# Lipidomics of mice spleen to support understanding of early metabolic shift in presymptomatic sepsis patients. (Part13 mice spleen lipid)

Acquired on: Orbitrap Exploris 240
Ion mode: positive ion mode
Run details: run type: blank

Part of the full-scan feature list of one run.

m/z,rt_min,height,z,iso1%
413.266,3.26,6.7e4,-,-
605.126,3.26,4.9e4,-,-
391.284,3.27,7.0e4,-,-
436.342,3.27,4.8e4,-,-
778.212,3.28,1.8e5,1,66
956.211,3.28,7.1e4,-,-
839.626,3.28,7.0e4,-,-
313.321,3.28,5.1e4,-,-
540.410,3.28,4.9e4,-,-
656.495,3.28,4.7e4,-,-
686.506,3.29,4.8e4,-,-
868.647,3.30,7.8e4,-,-
782.085,3.30,5.9e4,-,-
926.688,3.31,7.1e4,-,-
571.461,3.35,5.9e4,-,-
710.394,3.35,4.9e4,-,-
566.176,3.38,9.6e4,-,-
297.082,3.38,9.6e4,-,-
281.051,3.38,9.4e4,-,-
543.100,3.38,9.2e4,1,50
598.112,3.38,9.0e4,1,46
300.061,3.38,6.9e4,-,-
752.563,3.38,6.7e4,-,-
681.495,3.38,6.7e4,-,-
724.043,3.38,6.2e4,-,-
225.043,3.38,5.6e4,-,-
672.491,3.38,5.5e4,-,-
301.058,3.38,5.3e4,-,-
503.108,3.38,4.9e4,-,-
585.443,3.38,4.8e4,-,-
559.074,3.39,1.4e5,1,51
778.211,3.39,1.1e5,1,75
643.485,3.39,1.0e5,-,-
674.287,3.39,8.1e4,-,-
659.482,3.39,7.5e4,2,74
694.521,3.39,5.9e4,-,-
615.488,3.39,5.0e4,-,-
746.563,3.40,4.6e4,-,-
702.538,3.41,7.2e4,-,-
665.500,3.41,6.2e4,2,72
